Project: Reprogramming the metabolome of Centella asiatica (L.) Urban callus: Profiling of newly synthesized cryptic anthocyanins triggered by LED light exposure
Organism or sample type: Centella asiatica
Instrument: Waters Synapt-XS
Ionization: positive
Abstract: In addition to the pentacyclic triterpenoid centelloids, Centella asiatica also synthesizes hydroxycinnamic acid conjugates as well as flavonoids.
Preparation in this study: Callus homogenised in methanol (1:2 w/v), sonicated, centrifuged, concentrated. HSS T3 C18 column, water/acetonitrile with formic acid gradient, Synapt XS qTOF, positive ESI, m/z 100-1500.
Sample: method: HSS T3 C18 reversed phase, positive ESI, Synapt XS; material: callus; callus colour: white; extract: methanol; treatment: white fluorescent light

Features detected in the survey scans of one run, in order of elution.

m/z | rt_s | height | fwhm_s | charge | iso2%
767.484 | 704 | 2.2e2 | 3 | 1 | -
821.482 | 704 | 2.7e2 | 2 | - | -
844.487 | 704 | 2.4e2 | 4 | - | -
354.317 | 704 | 3.5e2 | 13 | - | -
171.165 | 704 | 3.4e2 | 8 | - | -
601.338 | 705 | 2.1e2 | 3 | 1 | -
171.166 | 706 | 2.6e2 | 2 | - | -
229.162 | 706 | 2.3e2 | 7 | - | -
354.322 | 708 | 3.1e2 | 3 | - | -
343.149 | 708 | 4.5e2 | 3 | - | -
171.167 | 708 | 3.3e2 | 4 | - | -
325.136 | 708 | 3.3e2 | 1 | - | -
475.386 | 708 | 2.7e2 | 4 | - | -
174.144 | 708 | 2.1e2 | 5 | - | -
342.138 | 708 | 2.4e2 | 3 | - | -
325.145 | 708 | 2.3e2 | 1 | - | -
345.293 | 709 | 2.4e2 | 3 | - | -
224.150 | 709 | 3.5e2 | 27 | - | -
219.194 | 709 | 3.5e2 | 2 | - | -
645.275 | 709 | 2.6e2 | 3 | 1 | -
359.273 | 711 | 2.2e2 | 16 | - | -
187.143 | 712 | 4.4e2 | 8 | - | -
583.332 | 712 | 2.5e2 | 2 | - | -
290.114 | 712 | 5.1e2 | 2 | - | -
385.220 | 712 | 2.2e2 | 2 | - | -
479.147 | 713 | 3.0e2 | 2 | 1 | -
615.258 | 714 | 2.7e2 | 2 | 1 | -
615.273 | 714 | 2.1e2 | 2 | - | -
470.292 | 714 | 2.2e2 | 3 | - | -
470.272 | 715 | 2.4e2 | 2 | - | -
171.166 | 715 | 3.7e2 | 4 | - | -
354.316 | 717 | 3.7e2 | 1 | - | -
359.276 | 717 | 2.3e2 | 2 | - | -
174.144 | 718 | 2.7e2 | 19 | - | -
187.140 | 719 | 2.5e2 | 1 | - | -
280.124 | 719 | 2.4e2 | 3 | - | -
171.163 | 721 | 3.6e2 | 6 | - | -
359.274 | 721 | 2.9e2 | 3 | - | -
354.317 | 722 | 3.3e2 | 4 | - | -
280.121 | 722 | 3.3e2 | 5 | - | -
224.149 | 722 | 3.4e2 | 11 | - | -
364.308 | 723 | 2.5e2 | 2 | - | -
187.144 | 724 | 3.8e2 | 8 | - | -
171.166 | 724 | 3.9e2 | 27 | - | -
354.312 | 725 | 2.2e2 | 1 | - | -
280.119 | 726 | 2.6e2 | 4 | - | -
165.130 | 727 | 2.4e2 | 4 | - | -
194.134 | 728 | 2.6e2 | 9 | - | -
229.166 | 729 | 2.2e2 | 2 | - | -
246.177 | 730 | 4.1e2 | 2 | - | -
187.147 | 730 | 2.7e2 | 4 | - | -
199.196 | 730 | 2.1e2 | 8 | - | -
246.174 | 731 | 3.8e2 | 3 | - | -
280.123 | 731 | 2.7e2 | 7 | - | -
248.190 | 731 | 2.2e2 | 14 | - | -
187.143 | 732 | 2.6e2 | 9 | - | -
354.317 | 733 | 3.5e2 | 12 | - | -
165.132 | 733 | 2.4e2 | 3 | - | -
295.254 | 734 | 2.2e2 | 2 | - | -
229.162 | 734 | 2.2e2 | 11 | - | -
511.227 | 736 | 3.6e2 | 2 | - | -
506.270 | 736 | 3.5e2 | 2 | - | -
224.149 | 736 | 2.6e2 | 7 | - | -
248.194 | 737 | 2.5e2 | 3 | - | -
165.128 | 738 | 2.4e2 | 6 | - | -
174.145 | 739 | 3.0e2 | 7 | - | -
359.273 | 739 | 2.8e2 | 18 | - | -
224.152 | 740 | 2.7e2 | 1 | - | -
471.325 | 740 | 2.4e2 | 2 | - | -
194.134 | 740 | 2.3e2 | 12 | - | -
165.131 | 740 | 2.3e2 | 3 | - | -
242.306 | 741 | 7.2e2 | 3 | - | -
229.167 | 741 | 2.5e2 | 4 | - | -
354.315 | 742 | 3.3e2 | 7 | - | -
280.124 | 743 | 3.4e2 | 13 | - | -
248.192 | 743 | 3.1e2 | 6 | - | -
165.128 | 743 | 2.3e2 | 3 | - | -
290.295 | 744 | 5.1e2 | 3 | - | -
359.274 | 745 | 2.3e2 | 1 | - | -
297.266 | 745 | 2.4e2 | 11 | - | -
311.247 | 745 | 2.4e2 | 3 | - | -
599.326 | 746 | 2.2e2 | 3 | - | -
359.277 | 747 | 2.3e2 | 3 | - | -
354.311 | 747 | 2.8e2 | 4 | - | -
437.381 | 747 | 2.6e2 | 2 | - | -
318.307 | 748 | 7.2e2 | 3 | - | -
219.196 | 748 | 3.1e2 | 4 | - | -
354.323 | 748 | 2.4e2 | 1 | - | -
318.310 | 748 | 4.7e2 | 2 | - | -
281.271 | 748 | 2.1e2 | 5 | - | -
354.318 | 752 | 3.6e2 | 5 | - | -
199.198 | 752 | 2.6e2 | 5 | - | -
187.144 | 753 | 2.6e2 | 14 | - | -
359.271 | 754 | 3.0e2 | 2 | - | -
248.190 | 755 | 2.7e2 | 4 | - | -
297.270 | 755 | 2.5e2 | 6 | - | -
354.322 | 756 | 3.8e2 | 2 | - | -
279.181 | 756 | 2.2e2 | 5 | - | -
187.146 | 756 | 2.9e2 | 1 | - | -
165.129 | 757 | 3.0e2 | 8 | - | -
280.122 | 758 | 2.7e2 | 4 | - | -
187.142 | 758 | 3.1e2 | 1 | - | -
351.242 | 758 | 2.1e2 | 3 | - | -
229.164 | 759 | 2.4e2 | 21 | - | -
194.136 | 759 | 2.3e2 | 17 | - | -
187.146 | 760 | 2.3e2 | 1 | - | -
359.273 | 760 | 3.2e2 | 8 | - | -
337.265 | 761 | 3.0e2 | 2 | - | -
281.273 | 761 | 2.6e2 | 2 | - | -
224.147 | 762 | 3.7e2 | 5 | - | -
280.123 | 762 | 2.5e2 | 4 | - | -
297.269 | 762 | 2.4e2 | 7 | - | -
449.307 | 763 | 2.1e2 | 6 | - | -
199.195 | 763 | 2.5e2 | 5 | - | -
337.260 | 763 | 2.5e2 | 2 | - | -
359.271 | 765 | 2.9e2 | 7 | - | -
224.150 | 765 | 2.5e2 | 2 | - | -
337.303 | 765 | 2.7e2 | 8 | - | -
240.253 | 767 | 6.5e2 | 2 | - | -
280.120 | 767 | 2.8e2 | 2 | - | -
248.192 | 767 | 3.0e2 | 11 | - | -
337.261 | 768 | 2.7e2 | 9 | - | -
342.135 | 768 | 2.1e2 | 6 | - | -
187.144 | 768 | 3.3e2 | 13 | - | -
166.110 | 768 | 2.2e2 | 5 | - | -
255.184 | 769 | 3.1e2 | 1 | - | -
319.251 | 769 | 2.7e2 | 2 | - | -
194.137 | 769 | 2.2e2 | 9 | - | -
359.277 | 770 | 2.3e2 | 2 | - | -
248.194 | 771 | 2.4e2 | 3 | - | -
337.303 | 771 | 2.7e2 | 5 | - | -
359.274 | 771 | 3.3e2 | 8 | - | -
224.148 | 772 | 3.0e2 | 7 | - | -
354.316 | 772 | 4.3e2 | 7 | - | -
351.241 | 773 | 2.1e2 | 3 | - | -
449.309 | 773 | 2.1e2 | 11 | - | -
248.190 | 773 | 2.4e2 | 2 | - | -
319.255 | 773 | 2.2e2 | 5 | - | -
337.307 | 773 | 2.9e2 | 4 | - | -
342.136 | 774 | 2.8e2 | 3 | - | -
337.299 | 775 | 2.6e2 | 2 | - | -
229.162 | 775 | 2.3e2 | 4 | - | -
319.249 | 775 | 2.1e2 | 6 | - | -
297.268 | 775 | 2.8e2 | 8 | - | -
248.192 | 775 | 2.4e2 | 5 | - | -
337.312 | 776 | 2.2e2 | 2 | - | -
194.136 | 777 | 2.4e2 | 4 | - | -
199.198 | 777 | 2.7e2 | 8 | - | -
165.130 | 777 | 3.1e2 | 17 | - | -
280.124 | 778 | 2.6e2 | 3 | - | -
242.309 | 778 | 4.1e2 | 5 | - | -
337.265 | 778 | 2.4e2 | 3 | - | -
337.301 | 778 | 2.9e2 | 2 | - | -
281.272 | 779 | 2.2e2 | 5 | - | -
359.270 | 779 | 2.7e2 | 2 | - | -
297.269 | 780 | 2.5e2 | 5 | - | -
319.254 | 780 | 2.9e2 | 8 | - | -
229.162 | 780 | 2.4e2 | 5 | - | -
165.129 | 781 | 3.5e2 | 17 | - | -
224.150 | 781 | 3.1e2 | 8 | - | -
248.189 | 782 | 2.1e2 | 6 | - | -
242.304 | 782 | 4.5e2 | 1 | - | -
199.195 | 782 | 2.1e2 | 2 | - | -
248.193 | 783 | 2.6e2 | 6 | - | -
224.146 | 783 | 2.4e2 | 3 | - | -
171.165 | 783 | 3.8e2 | 30 | - | -
242.306 | 783 | 3.4e2 | 3 | - | -
199.198 | 783 | 2.4e2 | 6 | - | -
354.319 | 785 | 4.0e2 | 10 | - | -
456.399 | 785 | 2.1e2 | 3 | - | -
319.259 | 786 | 2.4e2 | 4 | - | -
166.113 | 786 | 2.8e2 | 22 | - | -
743.493 | 786 | 2.8e2 | 1 | - | -
496.431 | 786 | 2.7e2 | 2 | 1 | -
744.459 | 786 | 2.3e2 | 2 | - | -
437.382 | 786 | 6.5e2 | 2 | 1 | -
455.399 | 786 | 3.6e2 | 2 | - | -
496.423 | 786 | 2.8e2 | 3 | - | -
298.302 | 787 | 6.3e2 | 2 | - | -
187.143 | 787 | 3.5e2 | 13 | - | -
280.289 | 787 | 3.5e2 | 2 | - | -
229.162 | 787 | 2.7e2 | 3 | - | -
281.271 | 788 | 2.5e2 | 6 | - | -
242.308 | 788 | 3.5e2 | 8 | - | -
337.269 | 788 | 2.4e2 | 5 | - | -
583.310 | 789 | 7.3e2 | 2 | 1 | -
280.124 | 790 | 3.2e2 | 7 | - | -
280.120 | 790 | 2.7e2 | 4 | - | -
318.328 | 790 | 4.4e2 | 3 | 1 | -
229.166 | 790 | 2.5e2 | 2 | - | -
370.285 | 791 | 2.7e2 | 3 | - | -
297.268 | 791 | 2.5e2 | 6 | - | -
199.196 | 791 | 2.4e2 | 10 | - | -
177.072 | 792 | 2.3e2 | 2 | - | -
354.317 | 793 | 4.3e2 | 9 | - | -
359.273 | 793 | 4.1e2 | 15 | 1 | -
171.166 | 793 | 3.3e2 | 3 | - | -
174.144 | 793 | 2.7e2 | 21 | - | -
242.306 | 793 | 2.6e2 | 7 | - | -
224.150 | 793 | 3.1e2 | 11 | - | -
248.191 | 793 | 2.9e2 | 8 | - | -
477.398 | 793 | 2.4e2 | 2 | 1 | -
187.146 | 794 | 3.1e2 | 3 | - | -
414.317 | 794 | 2.5e2 | 2 | - | -
297.272 | 796 | 2.3e2 | 1 | - | -
166.115 | 797 | 2.1e2 | 4 | - | -
229.163 | 798 | 2.8e2 | 1 | - | -
297.269 | 798 | 2.7e2 | 8 | - | -
248.191 | 799 | 3.5e2 | 19 | - | -
319.252 | 800 | 2.1e2 | 3 | - | -
187.144 | 800 | 2.7e2 | 9 | - | -
166.110 | 800 | 2.5e2 | 4 | - | -
230.163 | 800 | 2.3e2 | 4 | - | -
575.547 | 801 | 2.4e2 | 3 | - | -
575.560 | 801 | 2.2e2 | 7 | - | -
224.146 | 802 | 2.7e2 | 4 | - | -
174.144 | 802 | 2.5e2 | 2 | - | -
319.262 | 802 | 2.2e2 | 1 | - | -
166.114 | 803 | 2.3e2 | 2 | - | -
311.210 | 803 | 2.2e2 | 2 | - | -
242.307 | 805 | 3.6e2 | 5 | - | -
280.120 | 805 | 2.9e2 | 8 | - | -
174.143 | 805 | 2.2e2 | 3 | - | -
224.152 | 805 | 2.6e2 | 3 | - | -
194.135 | 805 | 2.4e2 | 15 | - | -
319.253 | 806 | 2.8e2 | 3 | - | -
171.166 | 807 | 4.1e2 | 18 | - | -
354.317 | 807 | 4.4e2 | 10 | - | -
224.149 | 807 | 3.7e2 | 6 | - | -
256.323 | 808 | 3.4e2 | 2 | - | -
575.552 | 808 | 2.8e2 | 6 | - | -
229.162 | 808 | 2.7e2 | 9 | - | -
280.124 | 808 | 2.7e2 | 3 | - | -
337.268 | 809 | 2.2e2 | 1 | - | -
297.268 | 809 | 2.5e2 | 5 | - | -
277.202 | 809 | 2.3e2 | 2 | - | -
354.318 | 810 | 3.9e2 | 1 | - | -
242.300 | 810 | 2.6e2 | 2 | - | -
229.165 | 810 | 2.5e2 | 3 | - | -
319.252 | 811 | 2.2e2 | 5 | - | -
242.306 | 813 | 2.6e2 | 10 | - | -
166.114 | 813 | 3.1e2 | 4 | - | -
174.143 | 813 | 2.8e2 | 3 | - | -
229.161 | 813 | 2.7e2 | 3 | - | -
575.564 | 813 | 2.7e2 | 2 | - | -
359.273 | 815 | 4.4e2 | 8 | - | -
297.269 | 815 | 2.7e2 | 9 | - | -
158.169 | 815 | 2.3e2 | 3 | - | -
319.255 | 815 | 2.1e2 | 4 | - | -
174.145 | 816 | 2.3e2 | 4 | - | -
194.136 | 816 | 2.3e2 | 5 | - | -
575.543 | 816 | 2.7e2 | 3 | - | -
280.124 | 816 | 2.8e2 | 1 | - | -
224.149 | 816 | 3.0e2 | 5 | - | -
337.264 | 816 | 2.2e2 | 1 | - | -
354.314 | 817 | 4.2e2 | 9 | - | -
393.321 | 817 | 6.1e2 | 3 | 1 | -
224.145 | 818 | 2.3e2 | 1 | - | -
359.269 | 819 | 3.0e2 | 3 | 1 | -
242.308 | 819 | 2.1e2 | 2 | - | -
217.127 | 819 | 2.3e2 | 1 | - | -
230.161 | 820 | 2.2e2 | 5 | - | -
576.565 | 820 | 2.4e2 | 3 | 1 | -
165.129 | 820 | 3.9e2 | 35 | - | -
575.555 | 821 | 3.3e2 | 7 | - | -
280.124 | 821 | 2.8e2 | 2 | - | -
242.304 | 821 | 2.5e2 | 5 | - | -
337.262 | 821 | 2.3e2 | 8 | - | -
224.151 | 821 | 2.8e2 | 5 | - | -
199.198 | 821 | 2.2e2 | 4 | - | -
187.144 | 822 | 3.2e2 | 19 | - | -
194.137 | 822 | 2.2e2 | 4 | - | -
359.273 | 822 | 4.7e2 | 16 | - | -
319.255 | 822 | 2.7e2 | 1 | - | -
166.111 | 822 | 2.4e2 | 1 | - | -
248.192 | 823 | 3.8e2 | 7 | - | -
423.241 | 824 | 4.1e2 | 3 | - | -
423.231 | 824 | 3.2e2 | 4 | - | -
575.543 | 825 | 3.4e2 | 3 | - | -
457.440 | 825 | 4.6e2 | 2 | - | -
342.130 | 825 | 2.3e2 | 6 | - | -
457.445 | 825 | 2.8e2 | 3 | - | -
242.308 | 825 | 2.2e2 | 9 | - | -
225.153 | 825 | 2.2e2 | 1 | - | -
174.143 | 826 | 2.7e2 | 15 | - | -
224.146 | 826 | 2.5e2 | 3 | - | -
699.420 | 828 | 7.8e2 | 2 | 1 | -
353.300 | 828 | 5.8e2 | 2 | - | -
700.408 | 828 | 3.0e2 | 2 | 1 | -
575.555 | 829 | 3.8e2 | 4 | - | -
194.136 | 829 | 2.6e2 | 14 | - | -
354.317 | 829 | 4.5e2 | 11 | - | -
187.143 | 830 | 3.5e2 | 17 | - | -
166.113 | 830 | 2.7e2 | 11 | - | -
242.304 | 831 | 2.7e2 | 2 | - | -
280.120 | 831 | 4.0e2 | 4 | - | -
224.148 | 832 | 2.7e2 | 5 | - | -
242.307 | 832 | 2.4e2 | 2 | - | -
335.248 | 833 | 3.3e2 | 5 | - | -
319.255 | 833 | 2.3e2 | 2 | - | -
281.274 | 833 | 2.4e2 | 3 | - | -
575.560 | 833 | 3.9e2 | 4 | - | -
158.169 | 833 | 2.4e2 | 5 | - | -
335.255 | 834 | 2.7e2 | 2 | - | -
165.130 | 835 | 3.8e2 | 3 | - | -
199.197 | 835 | 2.8e2 | 6 | - | -
280.123 | 835 | 2.8e2 | 10 | - | -
229.162 | 836 | 3.1e2 | 9 | - | -
187.145 | 836 | 2.7e2 | 4 | - | -
575.555 | 836 | 5.1e2 | 6 | 1 | 19
174.145 | 836 | 2.8e2 | 8 | - | -
166.114 | 836 | 2.7e2 | 5 | - | -
283.286 | 836 | 2.4e2 | 4 | - | -
225.156 | 836 | 2.1e2 | 12 | - | -
337.266 | 836 | 2.4e2 | 9 | - | -
242.305 | 836 | 2.2e2 | 7 | - | -
699.415 | 837 | 4.0e2 | 2 | 1 | -
699.428 | 837 | 3.8e2 | 2 | - | -
518.369 | 837 | 5.7e2 | 3 | 1 | -
288.278 | 837 | 4.5e2 | 2 | - | -
353.298 | 837 | 3.2e2 | 2 | - | -
280.119 | 838 | 2.2e2 | 4 | - | -
359.270 | 838 | 5.7e2 | 3 | - | -
171.165 | 838 | 4.4e2 | 71 | - | -
248.195 | 839 | 3.4e2 | 3 | - | -
283.291 | 839 | 2.3e2 | 7 | - | -
224.150 | 840 | 2.3e2 | 4 | - | -
359.277 | 840 | 4.2e2 | 2 | - | -
337.267 | 840 | 2.4e2 | 2 | - | -
281.271 | 840 | 2.3e2 | 5 | - | -
319.251 | 841 | 2.4e2 | 10 | - | -
174.144 | 842 | 3.4e2 | 24 | - | -
337.260 | 842 | 2.1e2 | 5 | - | -
227.221 | 842 | 2.8e2 | 2 | - | -
224.146 | 842 | 2.4e2 | 3 | - | -
242.306 | 842 | 2.5e2 | 6 | - | -
249.201 | 843 | 2.6e2 | 3 | - | -
576.557 | 843 | 2.6e2 | 6 | - | -
170.111 | 843 | 2.6e2 | 11 | - | -
166.113 | 843 | 3.0e2 | 14 | - | -
199.200 | 843 | 2.4e2 | 7 | - | -
342.131 | 844 | 2.8e2 | 4 | - | -
297.267 | 844 | 2.2e2 | 7 | - | -
230.161 | 845 | 2.8e2 | 11 | - | -
248.191 | 845 | 4.3e2 | 12 | - | -
280.121 | 845 | 3.8e2 | 5 | - | -
359.273 | 846 | 5.8e2 | 11 | - | -
281.274 | 847 | 2.4e2 | 3 | - | -
354.317 | 848 | 5.2e2 | 18 | - | -
700.492 | 848 | 2.6e2 | 2 | - | -
225.153 | 848 | 2.4e2 | 3 | - | -
709.547 | 848 | 2.2e2 | 2 | - | -
224.148 | 848 | 2.8e2 | 2 | - | -
744.513 | 849 | 2.2e2 | 2 | - | -
281.276 | 849 | 2.7e2 | 3 | - | -
576.549 | 849 | 2.3e2 | 2 | - | -
337.135 | 849 | 2.2e2 | 1 | - | -
332.309 | 851 | 5.7e2 | 2 | 1 | -
355.293 | 851 | 3.1e2 | 3 | - | -
242.309 | 851 | 2.2e2 | 2 | - | -
283.287 | 851 | 2.7e2 | 16 | - | -
207.143 | 851 | 2.2e2 | 4 | - | -
225.154 | 851 | 2.6e2 | 4 | - | -
337.269 | 851 | 2.1e2 | 2 | - | -
230.162 | 852 | 2.1e2 | 3 | - | -
194.136 | 853 | 2.2e2 | 6 | - | -
709.545 | 853 | 2.6e2 | 3 | - | -
229.161 | 854 | 3.3e2 | 23 | - | -
337.265 | 854 | 2.5e2 | 3 | - | -
696.484 | 854 | 5.4e2 | 2 | 1 | 14
661.446 | 854 | 2.6e2 | 2 | - | -
337.300 | 855 | 4.7e2 | 1 | - | -
499.373 | 855 | 2.5e2 | 2 | 1 | -
342.136 | 855 | 2.9e2 | 7 | - | -
225.155 | 855 | 2.7e2 | 14 | - | -
696.468 | 855 | 3.9e2 | 2 | - | -
358.399 | 855 | 2.8e2 | 3 | - | -
536.370 | 856 | 2.6e2 | 1 | - | -
242.305 | 856 | 2.6e2 | 2 | - | -
297.270 | 856 | 2.4e2 | 2 | - | -
230.162 | 856 | 2.2e2 | 3 | - | -
508.430 | 857 | 4.6e2 | 2 | 1 | -
530.416 | 857 | 4.6e2 | 1 | - | -
319.250 | 857 | 2.2e2 | 3 | - | -
281.273 | 857 | 2.4e2 | 7 | - | -
709.552 | 858 | 2.8e2 | 2 | - | -
709.533 | 858 | 2.7e2 | 5 | 1 | -
342.131 | 858 | 2.4e2 | 3 | - | -
354.317 | 858 | 5.6e2 | 15 | - | -
165.127 | 858 | 4.6e2 | 3 | - | -
530.411 | 858 | 2.8e2 | 1 | - | -
297.269 | 858 | 2.2e2 | 1 | - | -
478.335 | 859 | 5.5e2 | 3 | 1 | -
301.095 | 859 | 2.4e2 | 3 | - | -
187.145 | 859 | 2.9e2 | 2 | - | -
326.407 | 860 | 2.7e2 | 3 | - | -
242.304 | 860 | 2.4e2 | 6 | - | -
576.550 | 860 | 2.5e2 | 5 | - | -
355.319 | 861 | 3.7e2 | 3 | - | -
576.562 | 861 | 3.0e2 | 6 | - | -
